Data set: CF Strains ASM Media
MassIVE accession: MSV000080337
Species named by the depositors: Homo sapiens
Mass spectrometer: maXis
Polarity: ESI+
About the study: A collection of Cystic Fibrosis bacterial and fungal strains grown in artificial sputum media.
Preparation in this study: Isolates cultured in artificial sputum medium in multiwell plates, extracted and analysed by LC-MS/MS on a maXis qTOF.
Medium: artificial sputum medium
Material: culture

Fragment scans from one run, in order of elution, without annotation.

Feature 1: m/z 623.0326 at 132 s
[
- x=125.992; abundance=22
- x=161.955; abundance=21
- x=175.118; abundance=20
- x=274.936; abundance=32
- x=289.857; abundance=18
- x=289.941; abundance=34
- x=296.887; abundance=18
- x=319.952; abundance=21
- x=329.970; abundance=17
- x=331.953; abundance=23
- x=393.967; abundance=51
- x=396.051; abundance=24
- x=413.979; abundance=29
- x=414.045; abundance=18
- x=415.970; abundance=22
- x=417.247; abundance=18
- x=457.975; abundance=17
- x=467.923; abundance=27
- x=475.995; abundance=27
- x=477.989; abundance=25
- x=540.011; abundance=88
- x=540.071; abundance=32
- x=540.106; abundance=19
- x=541.012; abundance=27
- x=551.240; abundance=19
- x=558.020; abundance=51
- x=620.119; abundance=22
- x=623.029; abundance=100
]

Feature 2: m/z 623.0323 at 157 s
[
- x=98.103; abundance=21
- x=112.048; abundance=32
- x=131.082; abundance=19
- x=175.124; abundance=20
- x=204.979; abundance=19
- x=216.096; abundance=28
- x=227.983; abundance=17
- x=248.266; abundance=23
- x=268.993; abundance=21
- x=269.943; abundance=17
- x=291.932; abundance=18
- x=296.963; abundance=18
- x=307.137; abundance=17
- x=309.951; abundance=17
- x=315.131; abundance=20
- x=329.960; abundance=19
- x=352.939; abundance=19
- x=362.080; abundance=18
- x=393.971; abundance=30
- x=433.982; abundance=21
- x=455.986; abundance=22
- x=475.992; abundance=20
- x=477.999; abundance=19
- x=478.970; abundance=19
- x=540.007; abundance=78
- x=558.017; abundance=38
- x=612.269; abundance=18
- x=623.032; abundance=100
]

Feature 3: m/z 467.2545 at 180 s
[
- x=127.089; abundance=9
- x=133.067; abundance=8
- x=157.132; abundance=21
- x=161.088; abundance=9
- x=169.134; abundance=47
- x=187.108; abundance=12
- x=189.086; abundance=8
- x=189.125; abundance=10
- x=197.128; abundance=100
- x=198.130; abundance=13
- x=203.102; abundance=9
- x=227.137; abundance=9
- x=243.048; abundance=9
- x=254.112; abundance=10
- x=268.171; abundance=15
- x=284.139; abundance=9
- x=286.177; abundance=94
- x=317.100; abundance=9
- x=342.196; abundance=9
- x=349.947; abundance=8
- x=357.222; abundance=11
- x=366.203; abundance=8
- x=380.700; abundance=10
- x=409.186; abundance=9
- x=430.284; abundance=9
- x=449.194; abundance=9
- x=460.229; abundance=8
- x=462.714; abundance=9
]

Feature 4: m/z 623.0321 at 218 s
[
- x=89.062; abundance=21
- x=111.058; abundance=19
- x=116.067; abundance=18
- x=120.087; abundance=20
- x=143.119; abundance=18
- x=155.177; abundance=18
- x=157.129; abundance=19
- x=168.086; abundance=19
- x=171.112; abundance=18
- x=183.150; abundance=18
- x=201.110; abundance=18
- x=202.975; abundance=18
- x=206.079; abundance=18
- x=211.149; abundance=18
- x=217.241; abundance=17
- x=306.169; abundance=19
- x=329.967; abundance=23
- x=332.931; abundance=19
- x=352.022; abundance=19
- x=374.943; abundance=19
- x=455.983; abundance=23
- x=477.979; abundance=37
- x=540.008; abundance=100
- x=546.157; abundance=19
- x=558.013; abundance=26
- x=562.221; abundance=19
- x=579.944; abundance=19
- x=623.031; abundance=79
]

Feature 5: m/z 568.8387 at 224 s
[
- x=84.101; abundance=9
- x=102.059; abundance=8
- x=110.073; abundance=9
- x=129.062; abundance=8
- x=133.062; abundance=10
- x=148.057; abundance=7
- x=198.125; abundance=7
- x=203.063; abundance=8
- x=210.177; abundance=9
- x=212.097; abundance=7
- x=213.087; abundance=19
- x=219.091; abundance=8
- x=228.171; abundance=8
- x=229.155; abundance=11
- x=230.114; abundance=100
- x=230.150; abundance=10
- x=231.111; abundance=14
- x=239.008; abundance=7
- x=325.085; abundance=9
- x=326.165; abundance=9
- x=341.212; abundance=8
- x=425.158; abundance=9
- x=436.732; abundance=8
- x=439.274; abundance=9
- x=456.285; abundance=15
- x=468.243; abundance=13
- x=526.249; abundance=8
- x=555.361; abundance=8
]

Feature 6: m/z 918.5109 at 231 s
[
- x=127.084; abundance=77
- x=195.059; abundance=65
- x=242.803; abundance=77
- x=263.128; abundance=83
- x=268.127; abundance=69
- x=355.053; abundance=89
- x=375.174; abundance=64
- x=401.028; abundance=76
- x=426.150; abundance=78
- x=431.246; abundance=63
- x=467.142; abundance=76
- x=468.173; abundance=59
- x=487.158; abundance=65
- x=490.282; abundance=63
- x=497.306; abundance=81
- x=545.219; abundance=70
- x=562.297; abundance=89
- x=587.308; abundance=65
- x=629.331; abundance=59
- x=647.280; abundance=58
- x=656.324; abundance=72
- x=661.165; abundance=89
- x=675.327; abundance=60
- x=706.354; abundance=64
- x=769.418; abundance=100
- x=780.404; abundance=67
- x=844.890; abundance=59
- x=918.515; abundance=63
]

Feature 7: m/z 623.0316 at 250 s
[
- x=120.082; abundance=28
- x=141.140; abundance=17
- x=151.121; abundance=15
- x=176.038; abundance=17
- x=180.064; abundance=17
- x=203.996; abundance=15
- x=204.982; abundance=15
- x=221.132; abundance=15
- x=274.928; abundance=30
- x=331.951; abundance=19
- x=337.130; abundance=15
- x=347.998; abundance=15
- x=353.958; abundance=23
- x=392.972; abundance=15
- x=394.979; abundance=18
- x=413.975; abundance=23
- x=416.947; abundance=25
- x=455.990; abundance=26
- x=456.059; abundance=15
- x=466.184; abundance=18
- x=475.994; abundance=31
- x=477.995; abundance=46
- x=540.003; abundance=76
- x=541.006; abundance=24
- x=558.014; abundance=26
- x=581.880; abundance=16
- x=583.242; abundance=19
- x=623.037; abundance=100
]

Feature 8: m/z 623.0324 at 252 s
[
- x=99.996; abundance=19
- x=102.054; abundance=17
- x=120.087; abundance=18
- x=187.110; abundance=18
- x=194.133; abundance=16
- x=200.144; abundance=16
- x=200.994; abundance=16
- x=230.155; abundance=16
- x=239.131; abundance=16
- x=274.927; abundance=19
- x=306.774; abundance=17
- x=341.072; abundance=17
- x=351.205; abundance=19
- x=351.961; abundance=17
- x=397.220; abundance=17
- x=413.977; abundance=18
- x=415.973; abundance=26
- x=435.976; abundance=19
- x=455.985; abundance=24
- x=468.750; abundance=17
- x=475.991; abundance=23
- x=477.995; abundance=33
- x=502.603; abundance=18
- x=538.006; abundance=18
- x=540.007; abundance=48
- x=541.005; abundance=49
- x=558.014; abundance=49
- x=623.035; abundance=100
]

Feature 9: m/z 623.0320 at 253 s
[
- x=45.971; abundance=25
- x=119.050; abundance=28
- x=125.989; abundance=23
- x=129.105; abundance=25
- x=169.116; abundance=23
- x=216.150; abundance=23
- x=226.912; abundance=26
- x=227.990; abundance=23
- x=233.165; abundance=29
- x=250.932; abundance=22
- x=267.944; abundance=25
- x=273.143; abundance=23
- x=290.168; abundance=22
- x=331.952; abundance=31
- x=354.076; abundance=26
- x=354.944; abundance=23
- x=387.201; abundance=25
- x=410.201; abundance=32
- x=413.975; abundance=48
- x=415.985; abundance=35
- x=459.001; abundance=23
- x=477.987; abundance=39
- x=478.979; abundance=29
- x=494.357; abundance=29
- x=540.004; abundance=100
- x=558.019; abundance=32
- x=587.103; abundance=23
- x=623.035; abundance=68
]

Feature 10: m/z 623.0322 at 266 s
[
- x=120.082; abundance=22
- x=166.964; abundance=18
- x=167.023; abundance=18
- x=176.109; abundance=16
- x=185.054; abundance=18
- x=185.173; abundance=16
- x=189.105; abundance=19
- x=215.096; abundance=18
- x=219.082; abundance=16
- x=235.121; abundance=19
- x=247.946; abundance=20
- x=265.940; abundance=18
- x=269.941; abundance=24
- x=300.988; abundance=23
- x=329.924; abundance=17
- x=331.949; abundance=18
- x=340.279; abundance=16
- x=351.962; abundance=25
- x=408.157; abundance=17
- x=436.848; abundance=17
- x=475.998; abundance=16
- x=477.985; abundance=57
- x=531.213; abundance=18
- x=540.006; abundance=66
- x=558.012; abundance=27
- x=571.174; abundance=17
- x=620.946; abundance=21
- x=623.032; abundance=100
]

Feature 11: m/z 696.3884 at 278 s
[
- x=84.048; abundance=16
- x=115.050; abundance=13
- x=120.084; abundance=16
- x=148.067; abundance=14
- x=200.144; abundance=12
- x=201.124; abundance=15
- x=208.110; abundance=13
- x=227.107; abundance=13
- x=227.185; abundance=16
- x=228.139; abundance=27
- x=245.117; abundance=100
- x=246.128; abundance=22
- x=259.935; abundance=17
- x=287.095; abundance=13
- x=368.275; abundance=13
- x=380.207; abundance=13
- x=428.278; abundance=14
- x=469.188; abundance=15
- x=489.243; abundance=14
- x=491.030; abundance=14
- x=513.801; abundance=13
- x=532.313; abundance=13
- x=564.197; abundance=13
- x=576.378; abundance=17
- x=583.323; abundance=25
- x=634.392; abundance=13
- x=638.354; abundance=19
- x=670.423; abundance=14
]

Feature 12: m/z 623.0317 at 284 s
[
- x=80.952; abundance=15
- x=87.016; abundance=13
- x=112.086; abundance=13
- x=143.069; abundance=13
- x=188.147; abundance=14
- x=189.086; abundance=17
- x=199.111; abundance=15
- x=225.800; abundance=14
- x=230.088; abundance=18
- x=245.138; abundance=14
- x=292.928; abundance=16
- x=345.961; abundance=13
- x=351.953; abundance=13
- x=378.926; abundance=13
- x=392.062; abundance=18
- x=393.971; abundance=20
- x=397.041; abundance=15
- x=435.976; abundance=16
- x=453.871; abundance=15
- x=455.988; abundance=30
- x=473.158; abundance=14
- x=477.996; abundance=22
- x=493.999; abundance=23
- x=540.008; abundance=63
- x=541.137; abundance=13
- x=558.010; abundance=22
- x=605.138; abundance=13
- x=623.033; abundance=100
]
